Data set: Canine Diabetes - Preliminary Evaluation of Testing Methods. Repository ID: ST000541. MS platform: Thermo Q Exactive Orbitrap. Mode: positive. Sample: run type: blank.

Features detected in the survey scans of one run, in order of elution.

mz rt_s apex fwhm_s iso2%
99.014 862 1.3e5 14 -
70.991 863 1.6e5 2 -
92.006 863 1.1e5 2 -
805.554 864 1.9e5 70 -
658.509 864 8.3e4 3 -
135.066 864 6.6e4 6 -
328.320 864 2.3e5 2 -
310.309 864 1.9e5 2 -
350.302 864 1.1e5 2 -
113.070 865 1.2e5 1 -
415.324 865 8.1e4 3 -
419.276 865 1.4e5 4 -
397.294 865 6.9e4 3 -
414.320 865 2.5e5 4 -
98.515 865 1.0e5 9 -
91.008 866 2.8e5 2 -
92.503 866 2.8e5 5 -
111.987 866 1.1e5 64 -
88.509 866 7.4e4 13 -
92.006 866 1.1e5 6 -
265.252 867 6.5e4 2 -
70.991 867 1.6e5 6 -
487.360 867 8.8e4 8 -
227.200 868 1.6e5 6 -
420.248 868 1.3e5 65 -
221.153 868 9.0e4 2 -
614.483 868 1.2e5 3 -
102.066 868 9.7e4 7 -
109.023 869 4.6e5 1 -
84.058 869 9.5e4 4 -
370.294 869 2.9e5 4 -
512.415 869 6.8e4 2 -
91.008 869 3.3e5 4 -
375.250 869 1.8e5 3 -
227.127 869 9.7e4 4 -
127.112 869 6.8e4 3 -
92.006 870 1.2e5 4 -
110.989 870 2.9e5 26 -
230.005 870 6.7e4 21 -
104.107 870 6.7e4 5 -
74.060 870 3.4e5 12 -
110.988 870 2.2e5 5 -
111.142 870 8.3e4 3 -
483.408 871 1.2e5 6 -
177.113 871 9.0e4 14 -
114.517 871 8.4e4 4 -
110.897 871 8.1e4 2 -
310.309 871 2.0e5 2 -
328.320 871 1.9e5 2 -
350.302 871 8.4e4 2 -
341.265 871 7.2e4 2 -
273.184 871 8.0e4 2 -
262.143 871 2.9e5 2 -
336.310 871 7.3e4 3 -
91.008 872 2.9e5 3 -
419.747 872 2.5e5 93 -
570.457 872 1.4e5 6 -
85.076 873 2.7e5 1 -
92.006 873 1.0e5 2 -
221.153 873 1.1e5 2 -
468.389 874 1.6e5 2 -
91.008 874 2.7e5 2 -
114.517 874 9.1e4 7 -
265.252 874 6.6e4 2 -
283.262 874 3.9e5 2 -
121.015 874 7.2e4 1 -
432.263 874 6.9e4 8 -
111.038 875 4.8e5 3 -
70.991 875 1.5e5 4 -
84.058 875 1.1e5 10 -
433.260 875 8.8e4 23 -
804.551 875 3.9e5 68 -
366.139 875 9.4e4 3 -
78.999 875 1.0e5 21 -
343.153 875 3.6e5 3 -
339.157 875 8.4e4 2 -
98.515 875 8.3e4 8 -
365.135 875 3.9e5 7 -
91.008 875 3.3e5 2 -
360.180 875 2.3e5 2 -
152.046 875 6.9e4 12 -
92.006 876 1.2e5 2 -
297.241 876 1.0e5 4 -
526.430 876 2.9e5 5 -
420.747 876 1.4e5 38 -
109.023 876 4.7e5 4 -
111.054 877 7.5e4 2 -
403.247 877 2.2e5 7 -
114.517 877 7.1e4 7 -
92.006 878 1.2e5 5 -
70.991 878 1.9e5 5 -
443.240 878 1.1e5 8 -
524.370 878 6.7e4 5 -
81.520 878 4.8e5 6 -
429.318 878 9.4e4 2 -
424.362 879 2.7e5 2 -
91.008 879 2.7e5 2 -
111.987 879 1.0e5 18 -
299.257 880 1.2e5 6 -
112.050 880 1.0e5 6 -
421.250 880 6.5e4 8 -
113.070 880 1.3e5 1 -
89.008 881 4.8e5 1 -
91.008 881 3.4e5 3 -
487.359 881 1.4e5 4 -
110.897 881 9.8e4 1 -
134.032 881 9.6e4 25 -
465.378 881 7.9e4 3 -
197.190 881 6.8e4 3 -
275.257 882 2.0e5 3 -
92.006 882 1.1e5 2 -
111.142 882 8.6e4 6 -
91.054 882 6.9e4 2 -
229.582 882 4.3e5 2 -
313.142 882 4.3e5 2 -
209.069 882 3.5e5 2 -
301.140 882 1.4e5 3 -
190.050 882 1.1e5 3 -
208.069 882 1.1e5 2 -
283.263 882 9.3e4 3 -
98.515 882 8.6e4 21 -
110.900 882 7.4e4 1 -
230.580 883 1.8e5 2 -
297.240 883 1.4e5 3 -
210.066 883 1.3e5 2 -
207.571 883 7.4e4 2 -
93.503 883 7.1e4 1 -
206.089 883 1.5e5 2 -
201.551 883 8.8e4 2 -
109.022 883 4.6e5 6 -
85.076 883 2.7e5 1 -
92.503 883 2.7e5 7 -
385.291 883 2.3e5 2 -
363.309 883 1.7e5 3 -
407.748 883 1.1e5 20 -
114.517 883 9.0e4 4 -
380.336 884 4.9e5 3 -
81.520 884 4.1e5 8 -
228.232 884 2.7e5 3 -
92.006 884 1.1e5 2 -
84.058 884 1.1e5 5 -
418.249 885 6.8e4 3 -
421.762 885 6.7e4 2 -
421.351 885 1.6e5 6 -
570.457 885 8.3e4 4 -
135.066 885 8.2e4 7 -
443.333 885 3.5e5 7 -
356.285 885 7.2e4 7 -
334.303 885 6.9e4 6 -
84.058 886 9.0e4 2 -
89.008 886 4.8e5 2 -
434.762 887 1.3e5 33 -
434.262 887 1.3e5 29 -
92.006 887 9.7e4 2 -
119.082 887 9.4e4 18 -
138.541 887 7.0e4 2 -
374.362 887 6.5e4 4 -
93.503 887 8.2e4 6 -
486.112 888 9.8e4 3 -
85.076 888 4.9e5 1 -
341.265 888 3.4e5 2 -
70.991 888 1.6e5 3 -
98.961 888 7.0e4 18 -
111.054 888 1.4e5 2 -
297.082 888 1.1e5 3 -
84.058 888 9.0e4 1 -
319.283 888 3.2e5 2 -
446.120 888 2.8e5 2 -
190.071 888 1.6e5 2 -
223.063 888 1.6e5 3 -
447.117 888 1.5e5 2 -
371.100 888 1.2e5 3 -
92.006 888 1.1e5 1 -
114.517 888 7.3e4 5 -
485.112 889 2.2e5 3 -
487.110 889 6.9e4 3 -
92.503 889 2.8e5 5 -
149.045 889 8.2e4 3 -
91.008 889 2.7e5 2 -
420.746 889 1.3e5 12 -
85.076 889 3.8e5 1 -
113.070 889 1.5e5 1 -
92.006 889 9.0e4 2 -
400.311 890 1.2e5 6 -
377.325 890 3.6e5 7 -
286.310 890 3.5e5 4 -
299.257 890 6.5e4 3 -
399.307 891 4.5e5 7 -
91.008 891 3.2e5 1 -
84.058 891 8.3e4 3 -
442.407 891 7.0e4 9 -
110.990 891 2.5e5 13 -
81.520 892 3.3e5 1 -
84.058 892 9.4e4 1 -
91.005 892 1.3e5 2 -
92.006 892 9.1e4 2 -
289.273 892 9.1e4 8 -
91.008 892 3.1e5 2 -
97.076 892 3.1e5 71 -
85.076 893 2.9e5 1 -
113.070 893 1.9e5 1 -
111.054 893 1.2e5 4 -
89.008 893 4.9e5 6 -
70.991 893 2.0e5 5 -
92.006 893 1.3e5 1 -
361.166 893 7.1e4 21 -
84.058 893 8.7e4 1 -
405.262 893 7.0e4 2 -
81.520 893 3.4e5 5 -
184.485 893 6.9e4 5 -
112.050 894 1.0e5 8 -
325.937 894 7.0e4 23 -
207.501 894 6.6e4 3 -
89.008 894 4.6e5 2 -
110.071 894 4.3e5 2 -
113.071 894 3.5e5 1 -
122.071 894 1.5e5 3 -
138.102 894 1.2e5 3 -
111.066 894 7.9e4 3 -
112.087 894 7.4e4 1 -
202.509 894 7.1e4 3 -
133.076 894 6.8e4 4 -
275.257 894 2.3e5 3 -
151.096 894 1.3e5 16 -
297.240 895 1.3e5 3 -
110.897 895 6.7e4 4 -
333.299 895 4.0e5 6 -
111.985 895 9.2e4 3 -
292.284 895 6.5e4 2 -
91.005 895 1.4e5 6 -
134.071 895 1.3e5 13 -
71.085 895 1.3e5 1 -
108.056 895 1.1e5 4 -
355.281 895 4.6e5 6 -
84.057 895 1.5e5 2 -
114.518 895 8.3e4 1 -
89.008 896 4.7e5 2 -
92.503 896 2.7e5 5 -
70.991 896 1.7e5 2 -
478.329 896 9.5e4 4 -
922.856 896 6.9e4 1 -
74.060 896 3.5e5 16 -
85.100 896 8.4e4 1 -
110.899 896 7.6e4 1 -
138.541 896 7.5e4 1 -
734.567 896 7.0e4 14 -
575.580 896 7.9e4 2 -
678.506 896 7.0e4 1 -
256.299 896 3.8e5 3 -
304.298 896 2.9e5 2 -
241.889 896 1.6e5 1 -
112.087 896 1.1e5 1 -
111.988 896 7.0e4 1 -
110.991 896 1.6e5 2 -
92.006 896 1.2e5 1 -
72.081 896 6.9e4 1 -
90.526 897 3.4e5 1 -
830.567 897 4.4e5 56 -
71.085 897 3.6e5 3 -
574.575 897 2.0e5 3 -
160.983 897 1.8e5 1 -
243.388 897 1.4e5 2 -
85.101 897 1.2e5 3 -
299.256 897 1.7e5 2 -
121.023 897 4.0e5 10 -
70.991 897 2.0e5 7 -
114.518 897 1.0e5 1 -
131.022 897 8.9e4 1 -
89.008 897 4.8e5 3 -
120.527 897 1.3e5 2 -
339.288 897 7.9e4 2 -
141.091 897 7.8e4 3 -
122.022 897 7.7e4 2 -
108.518 898 2.2e5 123 -
241.884 898 2.2e5 2 -
113.071 898 7.9e4 1 -
193.504 898 7.7e4 2 -
90.526 898 3.8e5 5 -
242.678 898 3.6e5 2 -
757.554 898 9.6e4 1 -
111.142 898 9.1e4 1 -
110.023 898 3.1e5 9 -
84.057 898 2.6e5 3 -
119.060 898 1.2e5 1 -
92.006 898 9.9e4 2 -
121.525 898 6.8e4 3 -
122.071 898 1.0e5 1 -
922.859 898 7.9e4 3 -
81.520 899 3.3e5 2 -
184.485 899 1.1e5 2 -
421.762 899 9.0e4 2 -
141.958 899 6.8e4 4 -
109.022 899 4.2e5 25 -
112.049 899 1.0e5 8 -
207.500 899 7.8e4 3 -
212.117 899 6.9e4 3 -
418.748 899 6.6e4 2 -
114.518 899 7.0e4 2 -
84.057 899 2.2e5 2 -
421.351 899 6.8e4 1 -
110.989 900 2.7e5 5 -
83.041 900 1.4e5 4 -
108.056 900 1.2e5 2 -
92.006 900 1.1e5 2 -
443.334 900 9.5e4 4 -
138.102 900 7.9e4 1 -
770.599 900 7.2e4 1 -
91.008 900 3.0e5 6 -
111.986 900 1.0e5 5 -
241.215 900 9.8e4 4 -
122.071 900 1.3e5 1 -
351.328 900 1.1e5 2 -
778.537 900 7.3e4 2 -
352.290 900 8.1e4 2 -
140.082 900 7.0e4 1 -
83.081 900 9.5e4 2 -
356.285 901 8.0e4 2 -
81.520 901 2.9e5 1 -
103.086 901 1.0e5 1 -
111.988 901 9.3e4 3 -
439.382 901 6.5e4 5 -
114.518 901 7.8e4 3 -
111.116 902 1.9e5 3 -
119.013 902 1.1e5 6 -
199.169 902 4.3e5 2 -
74.060 902 4.0e5 6 -
95.060 902 1.8e5 3 -
94.065 902 1.0e5 2 -
135.066 902 7.6e4 1 -
403.232 902 1.3e5 2 -
93.503 902 8.6e4 2 -
90.008 902 6.7e4 1 -
289.273 902 1.2e5 5 -
128.082 902 1.1e5 1 -
112.086 902 8.7e4 1 -
311.255 903 8.0e4 5 -
425.214 903 7.3e4 2 -
91.008 903 3.1e5 7 -
113.070 903 2.5e5 1 -
81.045 903 1.9e5 34 -
87.092 903 1.3e5 1 -
102.066 903 1.0e5 36 -
84.058 903 1.5e5 3 -
90.526 903 3.4e5 3 -
114.518 903 1.1e5 1 -
99.014 903 7.7e4 3 -
306.300 903 6.8e4 4 -
434.262 904 1.2e5 7 -
301.216 904 8.1e4 2 -
831.571 904 2.5e5 48 -
432.758 904 1.6e5 92 -
113.070 904 1.6e5 1 -
399.307 904 1.4e5 7 -
377.325 904 1.1e5 6 -
140.082 904 8.7e4 3 -
83.081 904 8.6e4 5 -
283.262 904 7.0e4 2 -
89.008 904 4.8e5 2 -
111.051 904 2.7e5 18 -
70.991 904 1.8e5 2 -
299.257 905 1.6e5 3 -
92.006 905 1.0e5 4 -
242.178 905 8.2e4 2 -
734.566 905 7.8e4 11 -
361.167 905 8.0e4 4 -
395.355 905 9.5e4 6 -
418.748 905 7.9e4 2 -
133.076 905 7.7e4 2 -
92.004 905 6.7e4 1 -
111.055 905 6.6e4 1 -
285.278 906 6.5e4 3 -
74.060 906 3.2e5 3 -
113.071 906 1.7e5 1 -
114.518 906 6.5e4 4 -
81.520 907 2.9e5 3 -
349.200 907 2.7e5 2 -
371.182 907 2.5e5 2 -
434.262 907 1.4e5 10 -
90.526 907 3.2e5 4 -
366.226 907 1.4e5 2 -
84.057 907 1.3e5 3 -
110.897 907 9.3e4 4 -
433.260 907 8.8e4 9 -
114.518 907 8.5e4 1 -
74.060 908 3.3e5 1 -
111.142 908 1.3e5 3 -
110.900 908 8.2e4 1 -
300.289 908 3.4e5 3 -
91.008 908 3.0e5 3 -
113.071 908 2.6e5 1 -
103.086 908 2.2e5 2 -
126.103 908 1.3e5 1 -
140.082 908 1.2e5 2 -
128.082 908 1.0e5 1 -
142.097 908 7.4e4 1 -
163.098 908 7.3e4 1 -
104.107 908 7.2e4 2 -
482.404 909 6.5e4 2 -
93.503 909 7.8e4 13 -
92.004 909 7.0e4 1 -
